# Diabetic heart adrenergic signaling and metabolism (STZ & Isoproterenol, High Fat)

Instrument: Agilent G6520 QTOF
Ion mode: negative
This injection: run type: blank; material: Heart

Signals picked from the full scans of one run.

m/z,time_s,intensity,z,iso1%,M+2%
602.490,88,7.1e3,-,-,-
601.494,90,6.6e3,-,-,-
790.512,95,5.2e4,1,52,-
600.491,96,1.6e4,-,-,-
654.535,97,6.5e3,1,46,-
626.506,97,6.2e3,1,57,-
459.235,113,7.0e3,-,-,-
578.323,114,5.6e4,1,31,100
582.323,114,1.9e4,1,29,15
602.322,114,1.6e4,1,36,84
504.290,114,1.4e4,-,-,-
528.279,114,9.1e3,1,38,-
554.322,115,1.5e5,1,28,-
556.305,115,1.3e5,1,28,-
530.283,115,7.5e4,1,28,36
457.218,115,9.2e3,-,-,-
242.165,115,6.7e3,1,18,-
506.305,115,6.2e3,-,-,-
409.221,116,6.5e4,1,22,5
480.292,116,3.5e4,1,28,7
433.220,116,2.8e4,1,24,-
435.235,116,2.7e4,1,28,12
494.307,116,1.5e4,1,30,-
431.202,116,1.2e4,-,-,-
552.308,116,7.3e3,1,34,-
904.539,117,8.2e3,1,49,-
558.306,118,1.2e4,-,-,-
473.201,121,6.1e3,-,-,-
445.174,122,1.2e4,-,-,-
995.980,125,2.7e4,1,24,5
235.159,127,6.3e3,-,-,-
112.045,128,2.2e4,-,-,-
281.237,129,1.3e5,1,20,-
255.222,129,7.0e4,1,17,-
590.531,129,3.2e4,1,44,29
283.251,129,1.7e4,1,17,-
618.561,129,1.6e4,1,44,19
223.018,129,1.6e4,-,-,-
650.550,129,1.5e4,-,-,-
329.237,129,1.3e4,1,25,-
405.142,129,1.3e4,1,32,-
239.049,129,1.2e4,1,16,-
564.516,129,1.2e4,1,43,10
303.220,129,1.2e4,1,21,-
165.033,129,1.1e4,1,12,-
285.210,129,1.0e4,1,23,-
59.010,129,9.2e3,-,-,-
297.035,129,8.0e3,1,25,21
331.251,129,6.9e3,1,23,-
253.206,129,6.9e3,1,19,-
223.068,129,6.2e3,-,-,-
727.522,130,7.8e3,1,45,-
600.492,131,4.0e4,1,36,37
215.022,132,2.0e4,1,8,36
870.549,132,1.7e4,1,52,64
336.314,132,1.6e4,1,26,-
846.551,132,1.4e4,-,-,-
821.595,132,6.6e3,-,-,-
868.535,132,6.6e3,1,55,-
626.507,133,1.6e5,-,-,-
628.506,133,8.9e4,-,-,-
677.481,133,2.8e4,-,-,-
703.484,133,2.7e4,1,51,54
680.545,133,2.5e4,-,-,-
679.491,133,1.9e4,-,-,-
631.487,133,8.8e3,-,-,-
668.553,134,1.2e4,1,46,-
199.028,135,1.1e4,-,-,-
658.511,135,1.0e4,-,-,-
682.558,136,2.2e4,-,-,-
670.564,136,1.4e4,1,47,40
657.506,138,3.0e4,-,-,-
678.524,138,1.2e4,-,-,-
955.943,139,3.9e5,1,19,33
655.486,139,1.4e5,-,-,-
264.149,139,2.8e4,1,18,-
684.575,139,1.7e4,1,50,33
280.224,139,1.1e4,-,-,-
279.027,139,6.6e3,-,-,-
653.470,140,2.4e5,-,-,-
441.116,140,2.2e4,1,34,45
681.512,140,1.6e4,-,-,-
397.163,140,1.1e4,1,30,40
279.221,142,5.3e4,-,-,-
530.283,143,3.1e5,1,26,34
150.048,144,7.6e3,-,-,-
602.324,145,8.1e4,-,-,-
604.331,145,3.7e4,1,33,25
433.219,145,3.4e4,1,25,-
626.325,145,1.4e4,-,-,-
1099.653,145,8.2e3,1,55,-
628.333,145,8.0e3,1,33,-
457.219,145,6.8e3,-,-,-
952.537,145,6.2e3,1,50,-
600.309,145,6.0e3,-,-,-
578.326,146,3.3e5,1,30,-
580.338,146,3.2e5,1,28,-
504.291,146,4.9e4,1,29,-
506.306,146,4.0e4,1,31,-
1073.640,146,2.4e4,1,57,-
1075.654,146,2.3e4,1,55,-
930.553,146,1.5e4,1,49,-
1025.602,146,1.5e4,1,56,50
928.538,146,1.4e4,1,50,-
538.330,146,1.2e4,-,-,-
459.234,146,1.1e4,-,-,-
461.249,146,9.7e3,1,46,-
520.320,146,6.5e3,1,27,-
550.295,146,6.5e3,1,35,-
942.554,146,6.4e3,1,59,-
944.568,146,6.2e3,1,47,-
554.327,147,1.4e6,1,31,-
556.310,147,3.4e5,1,26,27
790.513,147,3.0e5,1,48,14
480.292,147,2.2e5,1,26,5
409.220,147,1.5e5,1,20,3
435.235,147,6.9e4,1,26,-
1049.641,147,5.2e4,1,57,30
494.307,147,3.6e4,1,29,-
552.310,147,3.0e4,-,-,-
526.295,147,1.4e4,1,29,-
468.232,147,1.1e4,1,31,7
1101.670,147,9.1e3,1,63,-
479.283,147,8.6e3,-,-,-
518.303,147,7.6e3,-,-,-
1103.686,147,7.5e3,1,58,-
956.567,147,7.2e3,1,46,-
760.503,147,6.9e3,1,53,43
224.059,147,6.4e3,1,12,-
726.520,147,6.3e3,-,-,-
1077.672,148,4.0e4,1,54,25
568.343,148,2.9e4,1,29,-
918.555,148,1.3e4,1,51,19
152.987,148,1.2e4,-,-,-
180.011,148,8.9e3,1,13,-
423.236,148,6.5e3,1,30,-
582.356,149,5.8e5,1,31,-
508.322,149,8.0e4,1,26,5
904.539,149,3.1e4,1,50,16
464.268,149,1.4e4,1,27,-
566.352,149,1.2e4,1,30,-
570.329,149,9.5e3,1,31,-
584.342,150,1.3e5,1,28,6
932.569,150,3.0e4,1,53,17
560.311,150,2.9e4,1,28,6
463.265,150,1.8e4,-,-,-
1053.629,150,1.6e4,1,53,41
946.584,150,1.2e4,1,54,20
1105.705,150,9.7e3,1,51,22
958.582,150,7.2e3,1,45,-
437.250,151,6.9e4,1,22,5
522.337,151,1.3e4,1,32,-
960.599,151,9.9e3,1,54,21
542.320,151,7.3e3,-,-,-
590.292,152,6.6e3,1,32,-
179.048,154,1.2e4,-,-,-
498.912,155,6.6e4,1,9,5
398.921,159,2.0e4,1,7,-
489.258,160,9.5e3,1,33,-
112.045,162,4.1e4,-,-,-
279.026,163,1.4e4,-,-,-
495.297,163,6.1e3,-,-,-
541.283,164,3.5e4,1,32,15
509.313,165,6.7e3,1,29,-
473.264,167,4.2e4,1,30,6
479.167,168,1.3e4,1,26,45
421.211,169,1.5e6,1,24,8
250.133,170,7.8e3,1,15,-
368.961,172,6.0e4,1,7,-
366.886,172,9.7e3,1,15,100
412.951,172,8.3e3,1,10,-
524.259,173,4.5e4,1,29,-
526.273,173,1.2e4,1,31,-
243.051,173,8.7e3,-,-,-
293.166,174,3.1e4,1,18,7
500.259,175,8.4e4,1,29,15
253.071,175,6.4e3,-,-,-
465.286,176,9.0e4,1,33,10
353.187,176,6.7e3,1,19,-
279.151,177,1.4e4,1,16,-
309.161,177,8.8e3,1,19,-
498.243,177,7.3e3,-,-,-
349.191,178,7.7e3,1,18,-
476.260,179,1.4e5,1,25,-
462.281,179,1.1e4,1,30,-
493.316,179,6.4e3,-,-,-
478.275,180,7.6e4,1,36,-
265.136,180,6.8e4,1,13,6
426.951,180,2.1e4,1,11,8
436.266,180,1.8e4,-,-,-
339.186,180,9.3e3,1,22,24
534.218,180,8.1e3,1,29,-
536.226,180,6.3e3,1,30,-
240.967,182,5.3e4,1,9,6
161.013,182,1.4e4,1,8,-
239.056,182,6.6e3,1,15,-
452.261,183,5.8e4,1,25,5
325.170,183,4.7e4,1,20,-
179.049,184,2.3e4,1,10,-
248.891,184,1.4e4,1,9,11
244.897,185,4.4e4,1,10,96
480.291,187,7.1e4,1,29,6
311.155,187,6.3e4,1,20,7
207.128,187,1.1e4,1,16,-
163.052,188,3.0e4,1,10,-
464.296,188,1.6e4,1,33,-
259.017,190,1.1e4,1,13,-
297.140,191,2.5e4,1,19,8
229.043,192,1.1e5,1,12,6
149.089,192,1.3e4,1,9,-
437.038,193,1.0e4,1,23,9
275.156,193,7.1e3,1,16,-
283.251,194,1.1e4,1,19,-
223.074,194,7.6e3,-,-,-
355.269,195,1.4e4,1,28,-
386.222,195,8.3e3,1,27,-
245.002,197,7.0e3,-,-,-
395.174,198,2.1e4,1,26,-
427.199,198,1.5e4,1,25,10
123.038,198,6.5e3,-,-,-
435.335,198,6.0e3,1,35,-
202.992,199,2.9e4,1,8,6
209.075,199,1.2e4,1,13,-
397.187,199,7.7e3,1,21,-
366.095,199,7.7e3,-,-,-
227.028,200,1.1e4,-,-,-
437.347,200,7.0e3,1,29,-
421.044,201,6.8e3,1,26,-
213.012,202,5.4e4,1,10,-
133.058,202,1.1e4,1,13,-
220.931,202,1.0e4,1,9,70
201.012,205,3.4e4,1,9,-
151.033,205,1.0e4,-,-,-
421.351,205,8.9e3,1,34,-
327.220,206,3.6e5,1,23,-
329.234,206,1.3e5,1,22,-
331.250,206,7.3e4,1,24,-
230.986,206,2.6e4,1,11,36
333.263,206,8.7e3,1,22,-
367.144,207,8.0e5,1,21,-
299.246,207,2.2e4,1,23,-
423.366,207,7.5e3,1,30,-
425.101,207,7.3e3,1,23,-
217.018,208,3.2e4,1,9,-
409.351,208,1.0e4,1,33,-
439.362,208,8.5e3,1,30,-
369.158,209,4.5e5,1,20,6
411.366,209,1.8e4,1,28,-
397.347,209,1.7e4,1,31,-
297.242,209,7.5e3,-,-,-
198.997,210,6.6e4,1,10,-
119.039,210,2.6e4,-,-,-
427.112,210,8.0e3,1,24,35
303.220,211,9.7e5,1,23,-
305.234,211,2.0e5,1,19,-
307.251,211,9.2e4,1,21,-
483.278,211,6.7e3,1,33,-
309.266,212,8.6e4,1,22,-
218.987,212,1.1e4,-,-,-
441.376,212,8.6e3,1,30,-
295.251,213,2.2e4,1,27,-
301.204,214,9.1e4,1,22,-
337.296,216,6.5e3,-,-,-
281.236,217,7.0e6,1,21,-
585.464,217,6.3e3,1,41,-
461.295,218,1.7e4,1,30,-
377.220,218,8.8e3,1,24,-
583.448,218,6.9e3,1,38,-
283.251,219,1.9e6,1,20,2
271.216,219,3.1e4,1,20,-
186.998,220,1.6e6,1,9,5
107.044,220,2.0e5,1,8,1
1107.974,220,1.8e4,1,29,12
396.987,220,7.1e3,1,18,14
279.221,221,5.4e6,1,20,-
459.278,221,1.7e4,1,25,-
790.512,222,2.0e5,1,48,14
269.236,222,1.2e5,1,19,-
311.281,222,1.6e4,1,26,6
267.221,223,6.2e4,1,19,-
555.441,223,6.1e3,1,37,67
277.205,224,5.9e5,1,19,-
397.190,224,7.6e4,1,24,-
179.047,224,2.5e4,-,-,-
255.221,225,6.6e6,1,19,2
245.038,225,1.2e5,1,11,6
202.992,225,5.3e4,1,9,-
275.190,225,1.5e4,1,23,-
351.206,225,1.3e4,1,22,-
123.038,225,9.5e3,-,-,-
435.280,225,8.8e3,1,29,-
165.083,225,7.6e3,-,-,-
399.202,226,2.1e4,1,26,8
1176.198,226,1.4e4,1,35,11
253.206,227,1.2e6,1,18,-
172.982,228,4.0e5,1,7,5
297.231,228,3.4e4,1,20,-
350.013,228,1.0e4,-,-,-
230.002,228,6.3e3,-,-,-
241.206,229,1.5e5,1,17,-
251.190,229,4.2e4,1,19,-
249.174,229,1.6e4,1,20,-
271.106,229,1.2e4,1,17,-
295.216,230,2.0e4,-,-,-
343.214,230,2.0e4,1,26,-
239.189,230,1.2e4,1,20,-
130.080,231,2.8e5,1,7,1
310.137,232,1.3e4,-,-,-
227.191,233,1.1e6,1,16,2
365.327,233,9.4e3,1,29,-
369.159,234,4.2e4,1,25,-
188.977,236,2.4e5,1,8,5
109.023,236,6.3e4,1,7,-
293.199,236,9.4e3,1,20,-
371.173,237,2.2e4,1,25,10
225.175,238,1.3e5,1,15,-
204.970,238,3.9e4,-,-,-
125.017,238,9.3e3,-,-,-
321.228,238,8.6e3,1,27,-
319.214,239,6.1e4,1,22,-
277.132,239,3.8e4,1,20,-
269.203,239,1.6e4,1,17,-
223.159,240,3.2e4,1,16,-
213.175,240,1.5e4,1,16,-
339.312,240,9.2e3,1,28,-
383.138,241,5.0e4,1,22,-
709.480,241,8.8e3,-,-,-
605.384,242,1.3e4,1,39,19
385.151,243,1.2e4,1,23,9
299.189,243,8.7e3,1,24,-
113.018,244,1.1e4,-,-,-
243.050,244,8.5e3,-,-,-
733.524,244,7.1e3,1,48,-
299.245,245,2.0e4,1,22,-
237.138,245,1.5e4,1,14,-
591.368,245,1.2e4,1,41,-
352.072,245,9.8e3,1,19,-
317.198,246,9.3e3,1,24,-
199.160,248,4.0e5,1,13,1
211.159,248,9.4e3,1,17,-
297.230,249,2.0e4,1,21,-
295.215,250,4.3e4,1,23,-
366.094,250,8.1e3,-,-,-
231.011,251,6.9e4,1,14,34
153.011,251,4.4e4,1,7,-
197.144,251,3.2e4,1,15,-
317.045,251,3.0e4,1,20,33
759.539,251,9.6e3,1,49,-
735.498,252,1.5e4,1,45,42
239.154,252,6.7e3,1,24,-
413.184,253,4.5e4,1,24,15
215.022,254,8.5e4,1,9,-
187.994,254,1.7e4,-,-,-
161.978,255,3.3e4,1,7,6
195.129,255,1.1e4,1,15,-
226.007,255,8.5e3,1,13,-
296.122,256,1.9e4,-,-,-
431.300,256,9.6e3,1,32,12
309.159,257,8.3e3,-,-,-
367.092,258,3.2e4,-,-,-
293.167,258,1.5e4,-,-,-
185.145,258,6.5e3,1,17,-
173.978,261,2.3e4,1,8,6
89.019,263,7.6e3,-,-,-
978.947,264,4.9e4,-,-,-
116.065,266,4.5e5,1,6,-
344.121,268,1.2e4,1,20,-
415.306,270,1.3e4,1,30,7
171.130,271,1.1e5,1,12,-
183.129,271,1.7e4,1,13,-
187.124,271,1.5e4,-,-,-
159.109,272,1.8e4,1,14,-
205.113,272,1.6e4,1,13,-
161.125,272,1.1e4,1,15,-
271.215,272,8.5e3,1,20,-
185.109,273,2.7e4,1,12,-
193.114,273,1.7e4,1,17,-
286.132,274,3.1e4,1,22,-
383.131,275,1.6e4,1,23,-
211.992,277,2.2e5,1,10,5
351.205,277,1.2e4,1,24,-
169.114,278,3.5e4,1,13,-
135.024,279,4.0e4,1,7,-
164.063,280,1.7e5,1,11,1
315.241,280,1.9e4,1,24,-
147.037,281,1.3e4,-,-,-
225.054,282,8.3e3,1,13,-
203.073,283,2.3e5,1,13,-
173.109,283,6.3e3,1,12,-
157.115,284,6.8e4,1,10,-
335.209,284,1.5e4,1,25,-
313.225,285,1.2e4,-,-,-
167.098,285,1.1e4,1,13,-
261.030,285,1.1e4,-,-,-
213.139,285,7.6e3,-,-,-
241.076,286,3.3e4,1,20,4
230.002,288,4.8e4,1,11,6
221.072,288,1.4e4,1,14,-
405.141,288,1.4e4,1,34,19
150.048,288,9.6e3,1,14,-
